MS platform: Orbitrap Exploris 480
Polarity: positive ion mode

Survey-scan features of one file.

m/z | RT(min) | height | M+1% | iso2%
896.770 | 1.94 | 2.1e6 | 51 | -
861.773 | 1.94 | 6.1e5 | - | -
859.710 | 1.94 | 4.6e5 | - | -
899.303 | 1.94 | 4.3e5 | - | -
853.668 | 1.94 | 3.8e5 | - | -
854.482 | 1.94 | 3.2e5 | - | -
874.310 | 1.95 | 1.4e8 | 36 | 7
896.292 | 1.95 | 6.0e7 | 35 | -
850.784 | 1.95 | 6.0e6 | 57 | 30
876.800 | 1.95 | 5.8e6 | 58 | -
881.754 | 1.95 | 5.7e6 | - | -
879.739 | 1.95 | 5.2e6 | 55 | -
878.729 | 1.95 | 3.6e6 | - | -
869.747 | 1.95 | 2.3e6 | - | -
895.712 | 1.95 | 1.7e6 | - | -
871.358 | 1.95 | 1.6e6 | - | -
895.365 | 1.95 | 9.5e5 | - | -
885.781 | 1.95 | 8.0e5 | 81 | 38
882.513 | 1.95 | 6.9e5 | 53 | -
883.712 | 1.95 | 5.5e5 | 66 | -
885.727 | 1.95 | 5.2e5 | - | -
873.384 | 1.95 | 4.4e5 | - | -
853.585 | 1.95 | 2.9e5 | - | -
891.591 | 1.95 | 2.4e5 | - | -
855.739 | 1.96 | 7.2e6 | 58 | 28
872.768 | 1.96 | 6.8e6 | 59 | -
875.787 | 1.96 | 3.0e6 | - | -
867.683 | 1.96 | 2.4e6 | 56 | -
863.306 | 1.96 | 1.9e6 | - | -
857.334 | 1.96 | 1.1e6 | - | -
881.352 | 1.96 | 1.1e6 | - | -
871.232 | 1.96 | 3.9e5 | - | -
894.847 | 1.96 | 3.5e5 | - | -
854.586 | 1.96 | 3.4e5 | - | -
858.513 | 1.96 | 3.3e5 | - | -
866.244 | 1.96 | 3.1e5 | - | -
866.540 | 1.97 | 4.5e6 | - | -
875.708 | 1.97 | 2.6e6 | - | -
869.697 | 1.97 | 2.4e6 | - | -
898.732 | 1.97 | 8.1e5 | - | -
880.827 | 1.97 | 7.3e5 | 48 | -
857.256 | 1.97 | 6.7e5 | - | -
860.298 | 1.97 | 3.4e5 | - | -
852.458 | 1.97 | 3.0e5 | 67 | -
860.721 | 1.97 | 2.7e5 | - | -
898.784 | 1.98 | 2.2e6 | 36 | -
884.235 | 1.98 | 1.8e6 | 36 | -
872.290 | 1.98 | 1.4e6 | - | -
896.471 | 1.98 | 4.5e5 | - | -
881.698 | 1.98 | 4.3e5 | - | -
893.751 | 1.98 | 2.7e5 | - | -
878.301 | 1.99 | 1.4e7 | 37 | -
887.400 | 1.99 | 6.3e6 | - | -
874.783 | 1.99 | 5.3e6 | - | -
871.712 | 1.99 | 2.4e6 | 63 | -
855.338 | 1.99 | 2.0e6 | - | -
874.697 | 1.99 | 1.5e6 | - | -
850.270 | 1.99 | 1.2e6 | 48 | -
858.755 | 1.99 | 1.2e6 | - | -
874.220 | 1.99 | 9.4e5 | - | -
893.343 | 1.99 | 8.9e5 | - | -
866.726 | 1.99 | 8.3e5 | - | -
867.820 | 1.99 | 2.7e5 | 151 | -
860.518 | 1.99 | 2.2e5 | - | -
869.351 | 2.01 | 2.1e7 | 38 | -
854.257 | 2.01 | 5.4e6 | - | -
898.299 | 2.01 | 3.6e6 | - | -
868.739 | 2.01 | 3.3e6 | - | -
856.255 | 2.01 | 2.2e6 | - | -
894.702 | 2.01 | 1.4e6 | - | -
870.701 | 2.01 | 1.3e6 | - | -
892.691 | 2.01 | 1.1e6 | - | -
851.455 | 2.01 | 5.6e5 | - | -
886.738 | 2.01 | 4.0e5 | - | -
912.217 | 2.04 | 6.7e5 | - | -
925.817 | 2.04 | 3.3e5 | 77 | -
900.710 | 2.04 | 2.6e5 | - | -
912.360 | 2.04 | 2.3e5 | 49 | -
912.447 | 2.04 | 1.7e5 | - | -
934.708 | 2.04 | 1.3e5 | - | -
913.816 | 2.05 | 3.5e5 | - | -
929.778 | 2.05 | 3.1e5 | - | -
932.365 | 2.05 | 1.7e5 | - | -
928.528 | 2.05 | 1.7e5 | 48 | -
930.369 | 2.05 | 1.7e5 | - | -
926.264 | 2.05 | 1.4e5 | - | -
908.428 | 2.05 | 1.4e5 | - | -
938.264 | 2.05 | 1.3e5 | 78 | -
912.805 | 2.07 | 3.7e5 | - | -
935.345 | 2.07 | 3.5e5 | 28 | -
940.474 | 2.07 | 3.0e5 | - | -
923.883 | 2.07 | 2.3e5 | 52 | -
906.671 | 2.07 | 2.2e5 | - | -
919.536 | 2.07 | 2.1e5 | - | -
924.804 | 2.07 | 1.9e5 | - | -
906.258 | 2.07 | 1.7e5 | 88 | -
946.338 | 2.07 | 1.6e5 | - | -
924.675 | 2.07 | 1.3e5 | - | -
924.328 | 2.08 | 3.7e5 | - | -
918.482 | 2.08 | 3.0e5 | - | -
933.867 | 2.08 | 2.6e5 | - | -
916.834 | 2.08 | 1.5e5 | - | -
905.410 | 2.08 | 1.2e5 | - | -
906.355 | 2.09 | 3.7e5 | - | -
929.671 | 2.09 | 1.4e5 | 63 | -
905.504 | 2.09 | 1.4e5 | - | -
917.212 | 2.09 | 1.3e5 | - | -
919.853 | 2.09 | 1.3e5 | - | -
908.315 | 2.10 | 4.6e5 | - | -
919.334 | 2.10 | 4.3e5 | - | -
936.260 | 2.10 | 2.9e5 | - | -
927.384 | 2.10 | 1.6e5 | - | -
935.724 | 2.10 | 1.6e5 | 72 | -
913.221 | 2.11 | 2.4e5 | - | -
920.477 | 2.11 | 2.3e5 | - | -
940.595 | 2.11 | 1.8e5 | - | -
914.689 | 2.11 | 1.6e5 | - | -
924.170 | 2.11 | 1.4e5 | - | -
928.188 | 2.11 | 1.3e5 | - | -
905.663 | 2.13 | 2.1e5 | - | -
906.423 | 2.13 | 1.9e5 | 45 | -
914.769 | 2.13 | 1.5e5 | - | -
908.262 | 2.13 | 1.3e5 | - | -
916.251 | 2.14 | 2.7e5 | 30 | -
932.271 | 2.14 | 2.1e5 | - | -
925.388 | 2.14 | 1.6e5 | - | -
949.371 | 2.14 | 1.6e5 | - | -
911.619 | 2.14 | 1.5e5 | 61 | -
910.314 | 2.14 | 1.4e5 | - | -
929.362 | 2.14 | 1.3e5 | - | -
909.320 | 2.14 | 1.2e5 | - | -
920.863 | 2.15 | 3.7e5 | 75 | -
942.473 | 2.15 | 2.9e5 | - | -
937.897 | 2.15 | 2.8e5 | - | -
906.200 | 2.15 | 2.7e5 | - | -
914.446 | 2.15 | 2.0e5 | - | -
901.501 | 2.15 | 1.8e5 | - | -
933.785 | 2.15 | 1.6e5 | - | -
932.429 | 2.15 | 1.3e5 | - | -
935.802 | 2.16 | 1.5e5 | 77 | -
931.850 | 2.16 | 1.5e5 | - | -
934.878 | 2.17 | 5.5e5 | - | -
918.851 | 2.17 | 2.1e5 | - | -
941.477 | 2.17 | 1.8e5 | - | -
927.776 | 2.17 | 1.6e5 | - | -
949.897 | 2.17 | 1.4e5 | - | -
901.426 | 2.17 | 1.4e5 | - | -
913.452 | 2.17 | 1.3e5 | - | -
922.782 | 2.17 | 1.2e5 | - | -
927.304 | 2.17 | 1.1e5 | - | -
914.212 | 2.18 | 4.9e5 | - | -
934.639 | 2.18 | 3.6e5 | - | -
916.468 | 2.18 | 1.3e5 | - | -
917.835 | 2.18 | 1.2e5 | 68 | -
906.311 | 2.18 | 1.2e5 | - | -
956.570 | 2.22 | 2.2e5 | - | -
976.286 | 2.22 | 1.4e5 | - | -
963.912 | 2.23 | 2.4e5 | - | -
972.410 | 2.23 | 1.4e5 | - | -
964.709 | 2.24 | 1.3e5 | - | -
969.661 | 2.26 | 1.5e5 | - | -
984.898 | 2.26 | 1.3e5 | - | -
955.246 | 2.26 | 1.2e5 | - | -
981.880 | 2.27 | 1.7e5 | - | -
993.405 | 2.27 | 1.4e5 | - | -
981.343 | 2.27 | 1.4e5 | - | -
982.718 | 2.27 | 1.2e5 | - | -
983.836 | 2.27 | 1.2e5 | - | -
970.882 | 2.27 | 1.2e5 | - | -
963.580 | 2.27 | 1.2e5 | - | -
976.430 | 2.28 | 2.0e5 | - | -
971.422 | 2.28 | 1.8e5 | - | -
978.383 | 2.28 | 1.7e5 | 49 | -
968.702 | 2.28 | 1.3e5 | - | -
996.411 | 2.30 | 1.7e5 | - | -
971.350 | 2.32 | 1.5e5 | 29 | -
962.312 | 2.32 | 1.5e5 | - | -
950.910 | 2.33 | 2.3e5 | - | -
978.941 | 2.33 | 1.3e5 | 66 | -
960.894 | 2.34 | 2.9e5 | - | -
967.447 | 2.34 | 2.4e5 | 40 | -
970.259 | 2.34 | 1.6e5 | - | -
980.445 | 2.35 | 1.5e5 | - | -
1027.713 | 2.41 | 1.3e5 | - | -
1022.766 | 2.45 | 1.2e5 | 66 | 21
1042.415 | 2.46 | 1.5e5 | - | -
1006.435 | 2.47 | 1.7e5 | - | -
1009.377 | 2.49 | 3.0e5 | - | -
1012.387 | 2.52 | 1.2e5 | 48 | -
1095.573 | 2.58 | 2.1e5 | 26 | -
1085.752 | 2.59 | 1.4e5 | - | -
1085.630 | 2.60 | 1.4e5 | - | -
1065.530 | 2.64 | 1.2e5 | - | -
1099.615 | 2.65 | 1.0e6 | - | -
1071.579 | 2.65 | 5.5e5 | - | -
1083.540 | 2.65 | 1.9e5 | - | -
1082.628 | 2.67 | 1.5e5 | - | -
1111.651 | 2.72 | 7.2e6 | - | -
1121.597 | 2.72 | 5.3e6 | - | -
1114.665 | 2.72 | 3.4e5 | - | -
1116.643 | 2.72 | 2.0e5 | - | -
1120.584 | 2.72 | 1.3e5 | - | -
1101.624 | 2.73 | 5.6e5 | 37 | -
1124.612 | 2.73 | 2.7e5 | - | -
1136.636 | 2.73 | 1.5e5 | - | -
1143.801 | 2.73 | 1.2e5 | - | -
1113.660 | 2.77 | 1.4e6 | - | -
1134.637 | 2.77 | 1.3e6 | 38 | -
1137.570 | 2.78 | 7.4e5 | 64 | 21
1119.581 | 2.78 | 2.0e5 | - | -
1131.316 | 2.78 | 1.6e5 | 99 | -
1116.347 | 2.78 | 1.4e5 | - | -
1139.682 | 2.78 | 1.2e5 | - | -
1105.607 | 2.79 | 3.9e5 | - | -
1121.994 | 2.79 | 1.7e5 | 33 | -
1109.540 | 2.80 | 2.7e5 | 57 | -
1129.317 | 2.80 | 1.8e5 | - | -
1118.348 | 2.80 | 1.2e5 | - | -
1100.618 | 2.82 | 1.1e6 | - | -
1104.610 | 2.84 | 5.0e5 | - | -
1106.606 | 2.84 | 2.0e5 | - | -
1100.373 | 2.85 | 1.8e5 | - | -
